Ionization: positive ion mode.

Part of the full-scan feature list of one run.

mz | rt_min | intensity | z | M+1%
171.997 | 4.82 | 1.1e1 | - | -
596.164 | 4.82 | 8.1e0 | - | -
147.044 | 4.84 | 3.2e1 | - | -
158.005 | 4.84 | 1.6e1 | - | -
100.513 | 4.84 | 9.1e0 | - | -
186.957 | 4.85 | 3.9e1 | - | -
428.078 | 4.85 | 2.7e1 | - | -
805.208 | 4.85 | 2.7e1 | - | -
815.217 | 4.85 | 1.3e1 | - | -
825.142 | 4.86 | 5.1e1 | - | -
744.233 | 4.86 | 2.5e1 | - | -
195.064 | 4.86 | 1.3e1 | - | -
840.133 | 4.86 | 1.1e1 | - | -
648.086 | 4.87 | 3.0e1 | - | -
130.006 | 4.87 | 7.5e0 | - | -
130.969 | 4.88 | 5.4e1 | - | -
793.199 | 4.88 | 4.1e1 | - | -
413.073 | 4.88 | 3.6e1 | - | -
385.134 | 4.90 | 2.9e1 | - | -
111.524 | 4.90 | 8.2e0 | - | -
145.931 | 4.93 | 1.1e1 | - | -
142.963 | 4.93 | 9.1e0 | - | -
236.939 | 4.93 | 7.1e0 | - | -
112.017 | 4.94 | 2.2e1 | - | -
102.094 | 4.94 | 2.1e1 | - | -
130.970 | 4.95 | 5.5e1 | - | -
677.197 | 4.95 | 1.1e1 | - | -
581.153 | 4.95 | 1.0e1 | - | -
115.967 | 4.96 | 1.2e1 | - | -
117.934 | 4.96 | 9.1e0 | - | -
149.953 | 4.97 | 7.1e0 | - | -
672.185 | 4.98 | 2.3e1 | - | -
347.076 | 4.99 | 3.5e1 | - | -
169.974 | 5.00 | 1.0e1 | - | -
100.508 | 5.01 | 1.1e1 | - | -
158.002 | 5.02 | 1.7e1 | - | -
171.994 | 5.02 | 1.1e1 | - | -
111.520 | 5.02 | 9.1e0 | - | -
112.959 | 5.03 | 1.5e1 | - | -
371.208 | 5.03 | 1.4e1 | - | -
209.157 | 5.04 | 2.4e1 | - | -
186.961 | 5.05 | 3.8e1 | - | -
655.188 | 5.05 | 2.3e1 | - | -
139.989 | 5.07 | 1.3e1 | - | -
347.084 | 5.08 | 4.2e1 | - | -
509.137 | 5.08 | 3.8e1 | - | -
115.970 | 5.09 | 1.4e1 | - | -
352.080 | 5.10 | 7.1e0 | - | -
201.009 | 5.11 | 1.0e1 | - | -
569.202 | 5.12 | 3.9e1 | - | -
787.227 | 5.14 | 2.0e1 | - | -
773.236 | 5.14 | 1.6e1 | - | -
182.992 | 5.14 | 1.2e1 | - | -
801.226 | 5.15 | 4.1e1 | - | -
169.981 | 5.15 | 1.6e1 | - | -
139.026 | 5.15 | 8.1e0 | - | -
799.175 | 5.17 | 2.0e1 | - | -
115.967 | 5.17 | 1.5e1 | - | -
655.196 | 5.17 | 1.0e1 | - | -
800.215 | 5.18 | 1.3e1 | - | -
169.989 | 5.20 | 1.4e1 | - | -
159.972 | 5.21 | 1.1e1 | - | -
357.128 | 5.22 | 1.2e1 | - | -
100.511 | 5.23 | 1.4e1 | - | -
171.999 | 5.23 | 9.5e0 | - | -
263.978 | 5.23 | 2.3e1 | - | -
401.172 | 5.23 | 7.1e0 | - | -
110.016 | 5.24 | 1.6e1 | - | -
114.973 | 5.25 | 1.8e1 | - | -
891.190 | 5.26 | 3.9e1 | - | -
145.962 | 5.26 | 8.0e0 | - | -
861.191 | 5.27 | 4.1e1 | - | -
857.181 | 5.27 | 1.1e1 | - | -
111.519 | 5.27 | 8.3e0 | - | -
303.885 | 5.27 | 6.1e0 | - | -
829.200 | 5.29 | 4.7e1 | - | -
546.054 | 5.29 | 2.5e1 | - | -
525.130 | 5.29 | 2.2e1 | - | -
606.074 | 5.29 | 1.1e1 | - | -
593.064 | 5.29 | 2.8e1 | - | -
495.785 | 5.29 | 1.4e1 | - | -
509.141 | 5.29 | 1.1e1 | - | -
1531.315 | 5.30 | 3.0e1 | - | -
590.090 | 5.30 | 2.8e1 | - | -
526.118 | 5.30 | 9.7e0 | - | -
155.001 | 5.31 | 2.3e1 | - | -
214.183 | 5.32 | 5.6e1 | - | -
102.091 | 5.32 | 2.0e1 | - | -
169.980 | 5.32 | 1.3e1 | - | -
143.964 | 5.33 | 8.6e0 | - | -
139.962 | 5.33 | 7.1e0 | - | -
191.154 | 5.34 | 1.4e1 | - | -
111.519 | 5.36 | 1.1e1 | - | -
112.018 | 5.38 | 2.1e1 | - | -
102.095 | 5.38 | 1.8e1 | - | -
835.278 | 5.39 | 3.5e1 | - | -
115.964 | 5.40 | 2.1e1 | - | -
169.981 | 5.40 | 1.5e1 | - | -
112.964 | 5.40 | 1.2e1 | - | -
213.883 | 5.40 | 6.1e0 | - | -
